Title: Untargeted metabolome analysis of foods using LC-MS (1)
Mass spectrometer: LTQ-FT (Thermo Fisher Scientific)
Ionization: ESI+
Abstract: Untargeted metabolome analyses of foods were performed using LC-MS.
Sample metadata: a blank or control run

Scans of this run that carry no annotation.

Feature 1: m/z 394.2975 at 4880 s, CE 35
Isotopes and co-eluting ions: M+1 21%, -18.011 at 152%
123.017	87
148.928	65
234.946	292
243.124	278
342.302	278
351.841	65
353.264	366
359.086	83
377.350	999

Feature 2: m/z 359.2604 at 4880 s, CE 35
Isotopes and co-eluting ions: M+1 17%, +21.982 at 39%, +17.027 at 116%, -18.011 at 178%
136.916	56
138.985	53
153.190	79
157.001	90
165.006	82
176.914	51
179.185	114
190.971	129
196.976	91
235.155	67
239.108	68
247.294	64
251.834	118
265.296	104
268.830	88
293.263	193
311.230	53
326.277	52
329.200	190
341.344	699
342.383	999
343.211	254

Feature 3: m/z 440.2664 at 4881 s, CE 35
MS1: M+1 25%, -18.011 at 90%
134.943	233
136.956	68
142.953	140
155.050	104
170.817	145
179.074	315
209.149	51
217.200	87
235.172	94
296.285	92
308.941	87
320.399	306
346.871	56
372.944	71
386.428	41
404.052	336
405.360	63
422.222	999
423.669	128

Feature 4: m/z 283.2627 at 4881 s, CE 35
94.953	76
101.013	83
121.058	45
123.121	30
135.179	114
142.938	33
149.154	90
155.040	81
156.924	37
163.088	75
165.076	83
169.112	38
177.175	44
183.021	42
195.075	32
204.957	36
224.840	56
236.152	39
239.252	47
241.137	101
247.280	396
265.229	999

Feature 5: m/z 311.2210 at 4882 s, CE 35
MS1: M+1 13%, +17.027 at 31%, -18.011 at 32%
135.138	19
142.937	19
167.043	20
181.019	16
183.181	15
194.974	33
196.997	12
225.104	29
227.288	21
239.129	11
253.020	58
267.214	10
269.045	15
275.188	121
283.135	21
293.179	999
293.863	13

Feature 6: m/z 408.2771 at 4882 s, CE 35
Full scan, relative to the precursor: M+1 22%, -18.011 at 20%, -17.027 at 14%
143.041	139
147.043	155
220.960	158
227.188	115
269.148	387
271.234	57
279.180	194
297.225	307
323.393	510
341.398	460
355.385	999
359.175	381
362.168	57
372.451	156
373.090	160

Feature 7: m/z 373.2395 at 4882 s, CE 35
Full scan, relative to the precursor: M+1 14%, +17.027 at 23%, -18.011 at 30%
153.187	24
161.023	45
169.006	47
173.118	72
175.081	23
185.190	68
187.199	26
200.999	123
207.191	25
258.043	62
261.250	31
265.066	105
279.179	211
283.231	31
285.232	27
319.294	55
327.156	26
331.024	24
338.115	34
355.378	999
356.396	34
363.888	34

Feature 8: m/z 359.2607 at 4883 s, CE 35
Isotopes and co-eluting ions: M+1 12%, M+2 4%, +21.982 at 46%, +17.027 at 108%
179.143	145
195.179	102
197.213	42
211.196	58
235.227	54
250.990	72
252.311	87
253.257	76
257.155	48
266.202	77
289.240	66
293.311	85
310.855	87
315.270	44
316.167	68
319.169	45
324.026	73
324.948	87
328.976	173
336.759	44
342.235	999
343.064	130

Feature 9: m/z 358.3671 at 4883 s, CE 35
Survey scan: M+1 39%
133.144	227
141.837	160
144.106	288
160.141	104
177.073	526
177.970	282
184.863	256
197.209	137
208.261	215
213.242	170
223.166	125
243.092	118
246.903	115
271.069	115
288.153	120
304.196	254
309.070	490
312.262	145
314.389	999
315.333	955
322.320	285
326.818	414

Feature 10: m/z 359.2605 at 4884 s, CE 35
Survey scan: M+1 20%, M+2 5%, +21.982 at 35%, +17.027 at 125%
106.024	178
123.089	58
149.103	218
163.019	226
173.194	206
181.130	88
183.195	45
189.046	57
195.251	62
221.207	103
221.950	175
233.079	307
247.180	106
251.155	999
265.169	376
289.020	63
303.204	100
315.305	293
316.104	55
323.334	124
324.061	55

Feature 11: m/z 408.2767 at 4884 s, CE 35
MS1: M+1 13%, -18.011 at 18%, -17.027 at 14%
119.050	109
149.111	224
184.881	102
237.193	96
239.217	389
257.248	244
266.943	242
285.305	169
303.288	141
321.386	144
322.390	87
323.301	485
341.319	894
346.182	91
358.752	243
361.941	438
367.154	167
372.415	544
373.124	205
389.982	999
391.011	601
399.726	208

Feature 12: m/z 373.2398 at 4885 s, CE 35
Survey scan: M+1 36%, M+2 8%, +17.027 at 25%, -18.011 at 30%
161.070	38
173.088	79
182.941	41
187.158	57
195.161	31
228.986	90
245.169	77
261.292	80
265.138	167
269.941	30
273.189	46
279.302	271
281.167	335
297.368	57
306.081	40
327.248	39
337.161	55
341.124	34
343.372	53
355.222	999
356.290	89
364.388	147

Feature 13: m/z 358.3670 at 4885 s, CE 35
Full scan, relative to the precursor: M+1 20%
102.115	106
152.989	348
167.162	497
188.090	230
191.229	457
193.123	235
211.797	255
212.933	262
264.133	429
280.249	562
280.947	96
286.271	262
322.765	999
326.234	507
327.375	247

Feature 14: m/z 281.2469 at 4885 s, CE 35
94.979	65
109.102	65
115.023	59
120.923	76
133.093	45
135.026	70
137.061	49
149.076	89
164.966	51
169.212	77
177.143	53
183.149	58
195.037	44
205.176	77
213.110	85
223.217	40
225.140	132
237.022	51
239.248	100
247.255	418
263.322	35
265.247	999

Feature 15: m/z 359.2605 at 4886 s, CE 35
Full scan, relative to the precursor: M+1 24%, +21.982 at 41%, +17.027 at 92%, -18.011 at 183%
106.009	28
135.144	17
247.172	38
251.244	118
265.253	87
296.251	15
317.372	10
323.205	43
328.194	11
341.354	999
342.195	45
348.922	16
350.323	11

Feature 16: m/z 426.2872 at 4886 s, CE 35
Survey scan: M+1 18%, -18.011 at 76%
231.995	105
278.132	543
280.310	335
339.096	198
357.320	367
358.805	175
389.193	527
391.303	408
408.338	999
409.366	183
411.226	135

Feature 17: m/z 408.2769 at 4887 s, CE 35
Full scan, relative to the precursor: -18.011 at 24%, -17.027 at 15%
152.830	55
198.197	37
199.216	72
201.224	50
209.082	37
256.961	105
259.084	42
285.335	84
323.354	156
329.731	72
336.381	41
339.200	38
341.251	368
355.200	77
363.138	87
363.987	50
366.081	41
370.117	112
373.238	332
374.462	150
390.301	999
391.089	159

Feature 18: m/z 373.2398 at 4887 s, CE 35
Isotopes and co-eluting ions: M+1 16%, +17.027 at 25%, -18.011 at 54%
116.903	25
118.982	25
135.039	49
137.061	27
170.022	27
171.102	37
173.177	62
175.201	51
201.084	45
205.050	32
214.203	41
230.214	58
239.242	39
243.043	65
265.316	107
279.258	402
281.158	230
283.109	198
323.853	25
337.360	188
355.188	999
356.050	130

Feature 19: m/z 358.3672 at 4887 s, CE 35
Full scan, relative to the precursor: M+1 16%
105.877	761
215.958	476
224.095	860
234.852	130
237.206	372
241.978	126
246.128	430
247.264	163
255.323	999
264.297	137
295.237	774
308.672	595
309.305	611
311.807	648
317.132	338
322.268	824
326.651	959
327.336	182

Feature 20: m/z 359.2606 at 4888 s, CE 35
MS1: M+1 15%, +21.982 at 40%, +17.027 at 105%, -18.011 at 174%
157.106	10
186.967	14
197.010	22
251.238	231
255.874	12
265.236	136
291.184	16
323.156	48
341.419	999

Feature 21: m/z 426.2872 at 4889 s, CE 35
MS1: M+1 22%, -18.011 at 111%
133.129	52
227.985	40
281.316	169
297.989	224
324.069	34
339.666	171
377.254	153
390.142	52
391.429	423
407.246	86
408.251	999
411.203	52

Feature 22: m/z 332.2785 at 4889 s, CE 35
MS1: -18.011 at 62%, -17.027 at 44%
104.946	186
136.934	371
150.177	270
199.053	138
209.073	362
213.233	98
253.230	355
255.824	90
261.173	419
265.889	101
269.064	156
275.125	365
279.139	712
287.065	209
287.899	203
290.067	152
296.957	445
300.021	208
301.120	999
313.115	97
314.185	994
315.147	335

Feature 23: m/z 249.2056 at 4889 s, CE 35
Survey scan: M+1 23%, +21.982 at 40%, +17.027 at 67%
109.127	32
116.917	108
123.121	14
154.898	44
173.006	999
174.968	83
193.039	29
203.225	15
212.931	32
231.100	221

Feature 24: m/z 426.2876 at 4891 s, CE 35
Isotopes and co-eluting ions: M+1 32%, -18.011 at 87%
151.160	45
190.967	71
202.882	69
237.055	59
247.143	58
258.099	62
284.340	135
285.136	46
309.324	54
313.982	76
328.196	151
339.132	87
354.033	169
356.771	84
366.210	83
385.681	75
390.241	58
395.405	100
396.129	45
408.108	999
409.357	144
410.814	96

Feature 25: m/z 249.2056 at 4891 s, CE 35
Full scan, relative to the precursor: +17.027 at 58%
100.859	57
123.102	16
133.050	15
153.010	12
172.955	999
175.156	66
177.119	20
191.143	13
193.166	27
231.188	113

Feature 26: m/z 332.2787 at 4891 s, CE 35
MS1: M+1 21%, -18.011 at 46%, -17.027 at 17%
114.951	85
138.977	215
149.039	253
151.175	105
161.144	96
171.094	117
180.948	181
189.185	125
199.079	133
207.183	117
210.995	179
225.200	169
237.174	150
238.264	106
253.184	313
261.235	118
268.918	171
279.220	595
287.124	75
290.889	227
300.927	116
314.994	999

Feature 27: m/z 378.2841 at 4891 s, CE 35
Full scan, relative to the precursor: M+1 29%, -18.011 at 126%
125.061	65
126.987	137
145.150	67
150.895	117
152.075	153
155.133	93
165.092	66
173.172	83
177.001	88
180.811	96
214.959	97
228.031	64
230.949	75
260.181	70
289.035	186
318.390	73
328.770	107
332.352	65
342.201	156
343.075	155
360.330	999
361.283	666

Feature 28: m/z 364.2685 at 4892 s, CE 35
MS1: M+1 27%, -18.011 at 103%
127.111	175
135.117	150
137.032	223
147.044	133
149.087	276
156.951	170
165.131	174
191.097	143
211.127	317
222.975	227
225.272	148
237.236	359
239.115	233
243.193	229
295.184	328
310.979	177
315.093	263
316.135	143
318.795	204
328.689	578
335.402	649
346.110	999

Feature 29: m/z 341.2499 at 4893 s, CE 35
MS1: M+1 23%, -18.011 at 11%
137.100	14
159.083	17
213.101	14
226.756	10
246.288	18
298.806	10
307.331	99
308.131	13
325.234	999

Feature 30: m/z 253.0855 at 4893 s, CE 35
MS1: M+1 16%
81.041	77
90.879	82
128.993	59
141.128	46
151.060	899
151.998	110
152.961	34
167.110	161
169.096	233
175.200	76
176.137	153
182.188	141
197.221	133
199.011	38
207.204	148
212.136	45
217.273	548
224.164	74
225.050	436
234.018	153
235.224	999
244.310	67

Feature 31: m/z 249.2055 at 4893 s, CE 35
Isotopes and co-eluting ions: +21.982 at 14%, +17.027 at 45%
100.871	51
114.962	219
116.838	87
133.081	18
135.135	18
169.192	10
172.954	999
175.068	77
189.179	25
191.117	12
193.112	45
207.889	13
231.014	137

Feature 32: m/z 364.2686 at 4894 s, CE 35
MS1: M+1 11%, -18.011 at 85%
110.935	96
122.978	75
127.976	67
139.087	145
141.027	59
153.110	105
162.920	70
193.140	83
195.162	75
207.251	62
211.023	168
235.085	342
264.299	98
266.176	94
279.306	61
318.221	84
322.131	69
328.660	142
333.327	65
346.114	999
347.098	419
355.388	150

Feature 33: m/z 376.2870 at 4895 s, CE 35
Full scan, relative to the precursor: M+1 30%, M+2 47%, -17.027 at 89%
137.023	42
173.032	46
194.936	22
209.240	23
210.204	24
219.022	19
233.255	19
248.956	18
261.128	31
269.241	35
295.358	20
305.147	78
309.287	37
314.317	29
322.903	23
327.126	201
329.864	33
330.939	28
341.142	999
358.030	206
358.979	597
367.041	66

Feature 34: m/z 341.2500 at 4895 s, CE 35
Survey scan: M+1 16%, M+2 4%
130.886	44
153.118	13
170.972	25
175.167	37
183.086	18
247.223	42
259.192	22
289.252	11
307.306	104
325.261	999
326.119	34

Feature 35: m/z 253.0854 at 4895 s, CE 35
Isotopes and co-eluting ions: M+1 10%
108.997	119
141.154	76
151.173	168
152.938	185
155.989	109
234.792	999

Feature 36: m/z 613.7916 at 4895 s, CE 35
270.294	321
306.989	179
346.183	90
366.454	387
402.740	336
420.386	252
428.213	45
440.916	255
455.434	156
457.367	201
514.862	232
524.531	130
564.490	223
582.662	409
595.535	999
596.689	986

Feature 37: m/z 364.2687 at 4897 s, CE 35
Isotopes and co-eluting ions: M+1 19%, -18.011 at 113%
108.859	173
120.939	164
134.920	101
150.900	442
180.953	100
193.102	407
210.254	189
279.991	176
311.099	371
315.307	137
323.091	774
328.718	203
346.221	999
355.259	562

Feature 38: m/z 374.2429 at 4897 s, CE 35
141.150	106
153.027	99
168.032	68
178.975	82
197.133	68
223.114	72
233.105	77
237.130	68
257.159	66
261.198	53
286.183	41
298.858	152
309.042	86
314.313	48
327.110	270
333.119	51
340.905	441
345.080	159
349.322	53
357.408	177
358.148	128
359.173	999

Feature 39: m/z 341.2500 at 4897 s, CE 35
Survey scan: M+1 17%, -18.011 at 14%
249.043	17
283.845	34
294.362	29
307.251	104
323.781	22
325.360	999

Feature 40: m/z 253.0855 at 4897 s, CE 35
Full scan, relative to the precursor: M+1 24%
94.906	51
99.017	78
106.878	56
109.006	41
121.125	47
128.991	149
137.033	84
140.964	98
151.026	778
155.043	95
165.198	50
169.027	66
174.927	61
177.973	37
193.145	61
195.066	184
196.993	119
210.887	129
211.965	45
217.164	228
225.129	266
235.119	999

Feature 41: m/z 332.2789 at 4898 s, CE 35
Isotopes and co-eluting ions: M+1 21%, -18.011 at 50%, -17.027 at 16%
107.105	118
109.020	107
121.030	149
134.953	162
138.983	318
140.976	198
148.939	341
151.130	145
163.073	137
203.182	999
205.245	167
206.243	179
210.212	187
211.153	273
221.139	247
240.971	352
261.057	196
267.199	238
279.292	919
282.957	500
300.956	600
315.259	409

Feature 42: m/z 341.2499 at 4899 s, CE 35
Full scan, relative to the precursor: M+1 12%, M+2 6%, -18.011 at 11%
107.091	11
121.043	19
135.073	22
143.095	16
149.035	13
157.172	14
159.139	10
161.071	19
175.124	22
217.091	27
231.098	29
245.258	17
295.304	12
299.167	15
305.315	28
323.333	999

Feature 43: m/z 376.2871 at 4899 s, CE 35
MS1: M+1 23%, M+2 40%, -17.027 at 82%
119.149	42
131.025	112
152.854	36
183.185	16
266.221	24
280.282	192
299.208	89
311.325	22
326.973	54
330.979	87
333.694	83
341.278	559
358.979	999
361.232	161
366.910	28

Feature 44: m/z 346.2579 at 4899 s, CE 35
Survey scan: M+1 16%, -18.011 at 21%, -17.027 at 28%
141.122	85
151.084	99
155.103	86
163.084	145
165.190	84
175.131	102
191.204	90
196.970	100
199.100	92
211.168	353
225.096	210
235.294	277
253.258	319
275.190	337
279.198	225
293.264	492
310.122	461
311.131	222
315.062	129
327.302	82
328.197	999
329.164	684

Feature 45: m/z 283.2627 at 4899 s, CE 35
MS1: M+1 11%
88.936	28
90.877	12
95.003	54
100.952	48
109.027	77
113.131	33
114.927	26
135.041	42
149.053	22
166.859	27
169.134	23
176.964	47
193.206	38
194.192	61
225.070	91
238.140	66
239.172	61
241.024	172
247.278	402
248.204	22
254.948	58
265.268	999

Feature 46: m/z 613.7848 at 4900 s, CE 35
214.929	84
221.009	227
270.267	135
289.273	84
340.136	180
341.425	158
350.988	95
356.766	118
381.190	130
402.114	145
407.953	287
428.456	215
469.357	94
507.783	109
525.925	505
567.189	346
569.317	603
578.263	121
579.266	232
594.437	212
595.305	571
596.055	999

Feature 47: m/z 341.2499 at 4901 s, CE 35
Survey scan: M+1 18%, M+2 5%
108.884	13
121.003	18
135.128	21
147.034	14
149.052	13
157.037	12
161.103	19
163.166	10
175.190	14
177.056	12
216.862	20
231.289	19
247.217	50
299.250	13
305.294	32
323.271	999

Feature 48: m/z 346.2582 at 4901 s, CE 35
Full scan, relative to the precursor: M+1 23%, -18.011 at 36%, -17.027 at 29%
133.118	133
141.012	80
145.077	85
154.986	106
163.060	103
169.107	173
178.786	124
181.136	123
193.196	105
197.060	117
199.104	103
235.230	149
237.190	133
238.731	80
267.129	163
275.239	358
279.163	222
292.768	246
297.180	80
315.032	183
328.122	999
328.981	674

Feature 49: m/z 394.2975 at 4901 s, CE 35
191.100	50
235.942	174
241.136	112
243.228	60
257.234	231
271.111	256
283.875	301
313.137	94
327.045	138
331.719	120
337.759	77
341.179	999
344.163	145
345.250	356
349.112	52
353.181	205
359.310	391
363.416	44
366.072	72
367.771	72
376.228	993
377.423	677

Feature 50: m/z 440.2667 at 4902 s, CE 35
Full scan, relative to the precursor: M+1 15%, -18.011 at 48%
151.188	404
221.200	535
277.186	330
308.268	174
387.247	308
391.232	447
421.922	999
425.235	83

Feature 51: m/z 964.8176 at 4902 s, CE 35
834.486	213
879.261	390
918.573	557
948.055	999

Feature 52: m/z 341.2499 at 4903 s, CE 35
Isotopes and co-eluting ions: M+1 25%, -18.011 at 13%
120.915	12
134.930	18
146.950	12
149.146	25
160.922	17
189.143	18
217.209	18
245.172	24
271.142	17
305.353	15
313.332	11
323.329	999

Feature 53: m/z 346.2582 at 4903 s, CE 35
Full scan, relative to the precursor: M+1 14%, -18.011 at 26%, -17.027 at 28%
106.956	117
120.920	91
148.912	83
155.141	122
165.052	109
179.002	77
183.001	160
195.083	235
198.959	118
210.959	85
216.966	184
223.239	230
235.088	273
251.172	217
267.237	78
275.297	487
279.156	248
293.196	487
297.092	100
311.148	211
328.233	999
329.166	244

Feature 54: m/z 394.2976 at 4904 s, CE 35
153.045	212
207.108	241
221.190	358
256.146	92
257.325	368
263.964	80
271.272	92
273.056	114
294.077	498
295.090	89
323.136	347
338.685	261
339.725	362
345.071	270
351.260	751
352.345	157
353.100	583
363.264	256
366.051	131
376.432	999
377.370	138
394.299	86

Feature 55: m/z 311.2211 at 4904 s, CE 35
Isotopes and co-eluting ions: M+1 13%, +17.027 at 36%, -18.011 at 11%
129.078	10
167.086	18
170.125	10
181.141	16
199.219	10
209.053	11
224.951	21
227.105	11
239.293	12
253.138	43
265.275	15
267.220	26
269.007	12
275.343	63
277.280	14
293.263	999
302.188	25
302.830	13

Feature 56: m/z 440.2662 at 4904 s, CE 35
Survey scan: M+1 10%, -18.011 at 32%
133.098	74
164.867	156
207.044	125
249.276	159
259.260	179
267.261	210
295.057	195
320.282	601
328.262	125
335.026	144
369.260	94
395.474	628
398.994	282
421.924	999
422.775	581

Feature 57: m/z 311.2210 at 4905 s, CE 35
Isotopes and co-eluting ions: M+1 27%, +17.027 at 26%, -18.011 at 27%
125.086	12
127.058	14
148.934	11
167.046	18
168.220	17
181.080	18
183.188	13
193.188	11
195.128	17
197.023	15
209.158	12
211.153	58
223.094	12
239.168	22
251.187	15
253.155	63
255.050	16
270.308	11
275.287	146
280.795	12
290.970	28
293.227	999

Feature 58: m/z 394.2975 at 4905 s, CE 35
127.126	80
141.092	169
145.848	197
155.073	75
218.025	172
257.191	48
259.151	104
291.939	132
293.973	86
335.742	141
341.374	384
345.240	296
349.341	215
352.253	86
353.253	696
358.113	80
358.904	117
362.654	220
363.295	328
366.280	301
376.258	316
377.154	999

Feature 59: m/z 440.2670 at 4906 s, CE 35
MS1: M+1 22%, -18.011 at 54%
164.866	146
175.103	266
187.117	135
189.029	143
218.929	148
231.077	137
265.005	162
296.914	129
313.094	113
331.065	376
337.292	161
349.247	167
353.436	190
357.388	125
365.750	135
383.239	168
386.775	280
391.355	196
418.119	248
421.209	170
422.210	999
423.204	167

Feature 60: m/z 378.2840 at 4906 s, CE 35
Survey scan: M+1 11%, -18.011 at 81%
127.070	241
137.042	99
147.035	93
151.039	459
153.015	158
157.004	195
162.936	133
164.985	105
183.094	256
200.821	123
239.177	257
265.114	227
289.239	261
293.075	302
299.049	111
320.323	103
331.816	135
334.182	137
343.130	999
360.173	961
361.218	753
361.974	102

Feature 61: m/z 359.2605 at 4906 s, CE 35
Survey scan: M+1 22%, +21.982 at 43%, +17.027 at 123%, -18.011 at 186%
127.157	55
132.971	57
139.084	101
161.007	59
163.213	66
164.845	56
181.063	60
185.062	56
193.040	54
194.966	60
225.118	60
249.137	83
251.217	131
252.190	159
266.228	111
271.099	82
275.324	135
293.293	88
310.704	152
329.053	126
342.278	999
343.093	279

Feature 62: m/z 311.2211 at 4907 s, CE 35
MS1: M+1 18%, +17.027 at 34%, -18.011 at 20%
115.023	16
125.071	10
141.022	11
168.986	16
183.049	21
195.102	12
197.096	16
205.238	20
209.119	27
211.058	29
213.081	14
224.764	18
229.128	24
235.065	16
237.228	11
239.088	22
253.224	84
269.179	13
270.140	20
275.169	154
293.164	999

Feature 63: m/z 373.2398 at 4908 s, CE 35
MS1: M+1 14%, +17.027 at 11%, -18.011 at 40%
113.063	32
143.026	24
170.139	32
173.149	78
187.030	34
191.161	55
197.029	84
219.278	27
227.186	64
235.051	30
265.090	73
268.872	33
279.210	371
303.221	29
327.381	42
329.316	31
337.255	55
338.310	75
339.233	105
342.020	32
344.849	34
355.183	999
